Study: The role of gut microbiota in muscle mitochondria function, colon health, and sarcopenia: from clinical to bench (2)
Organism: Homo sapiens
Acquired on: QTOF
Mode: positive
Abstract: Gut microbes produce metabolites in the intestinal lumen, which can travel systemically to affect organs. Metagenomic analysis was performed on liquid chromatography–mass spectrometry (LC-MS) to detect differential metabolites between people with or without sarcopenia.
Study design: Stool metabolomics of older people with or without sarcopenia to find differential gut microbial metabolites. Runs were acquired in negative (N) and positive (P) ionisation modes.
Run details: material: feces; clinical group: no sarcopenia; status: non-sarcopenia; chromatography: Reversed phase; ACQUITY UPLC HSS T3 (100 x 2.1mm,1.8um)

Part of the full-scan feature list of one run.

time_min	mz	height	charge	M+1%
1.82	253.155	5.6e2	-	-
1.82	223.144	5.2e2	-	-
1.82	302.004	3.5e2	-	-
1.82	299.045	6.1e2	-	-
1.82	248.077	5.2e2	-	-
1.82	780.295	4.7e2	-	-
1.83	180.088	9.2e2	-	-
1.83	312.130	4.4e2	-	-
1.83	236.066	3.9e2	-	-
1.84	100.112	4.3e2	-	-
1.85	189.124	8.1e2	-	-
1.85	434.187	3.7e2	-	-
1.86	331.949	5.0e2	-	-
1.86	250.107	5.0e2	-	-
1.86	114.067	3.0e2	-	-
1.86	215.990	3.4e2	-	-
1.86	272.186	3.1e2	-	-
1.86	70.992	2.8e2	-	-
1.87	139.075	5.3e2	-	-
1.87	87.925	3.7e2	-	-
1.88	194.067	6.9e2	-	-
1.88	349.149	3.8e2	-	-
1.89	261.144	4.9e2	-	-
1.89	203.058	4.4e2	-	-
1.89	243.134	4.1e2	-	-
1.89	209.101	3.7e2	-	-
1.89	151.062	2.8e2	-	-
1.90	190.989	3.8e2	-	-
1.90	249.126	3.7e2	-	-
1.90	144.066	3.4e2	-	-
1.91	69.516	5.1e2	-	-
1.91	217.039	3.9e2	-	-
1.91	133.928	3.0e2	-	-
1.91	176.074	3.7e2	-	-
1.92	102.969	8.9e2	-	-
1.92	153.979	4.6e2	-	-
1.92	342.176	4.5e2	-	-
1.92	230.177	4.0e2	-	-
1.92	61.527	3.6e2	-	-
1.92	81.033	3.3e2	-	-
1.92	290.170	3.0e2	-	-
1.93	190.107	4.6e2	-	-
1.94	69.995	7.4e2	-	-
1.94	111.044	5.2e2	-	-
1.95	237.124	4.4e2	-	-
1.95	377.191	3.8e2	-	-
1.95	86.061	3.1e2	-	-
1.95	96.962	2.3e2	-	-
1.96	198.044	7.8e2	-	-
1.96	336.237	7.4e2	-	-
1.96	390.653	5.9e2	-	-
1.96	112.076	4.2e2	-	-
1.96	82.066	4.0e2	-	-
1.96	107.967	3.7e2	-	-
1.96	359.090	3.1e2	-	-
1.96	242.113	8.1e2	-	-
1.96	112.991	6.7e2	-	-
1.96	229.065	6.7e2	-	-
1.96	94.041	6.0e2	-	-
1.96	334.222	4.7e2	-	-
1.96	187.977	4.4e2	-	-
1.96	159.970	3.3e2	-	-
1.96	229.003	2.5e2	-	-
1.97	255.133	3.8e2	-	-
1.97	174.033	3.6e2	-	-
1.99	115.954	3.7e2	-	-
2.00	180.063	4.1e2	-	-
2.00	111.081	3.2e2	-	-
2.01	279.134	7.5e2	-	-
2.01	227.102	4.4e2	-	-
2.01	200.023	4.3e2	-	-
2.02	177.948	6.2e2	-	-
2.02	100.973	3.7e2	-	-
2.03	182.079	8.9e2	-	-
2.03	89.060	4.9e2	-	-
2.03	243.133	4.8e2	-	-
2.03	253.154	4.5e2	-	-
2.04	160.097	7.2e2	-	-
2.04	134.096	7.0e2	-	-
2.04	261.144	6.2e2	-	-
2.04	179.118	4.4e2	-	-
2.04	141.005	4.2e2	-	-
2.04	170.996	3.7e2	-	-
2.04	223.144	3.7e2	-	-
2.05	227.139	6.9e2	-	-
2.05	196.097	5.6e2	-	-
2.05	272.937	4.6e2	-	-
2.05	352.233	4.6e2	-	-
2.05	197.127	4.0e2	-	-
2.05	356.120	3.7e2	-	-
2.05	140.951	2.9e2	-	-
2.05	70.992	2.9e2	-	-
2.06	242.100	7.2e2	-	-
2.06	122.964	4.9e2	-	-
2.06	242.187	2.6e2	-	-
2.07	350.253	7.9e2	-	-
2.07	127.956	3.6e2	-	-
2.08	181.086	4.5e2	-	-
2.08	215.990	3.3e2	-	-
2.08	179.070	2.8e2	-	-
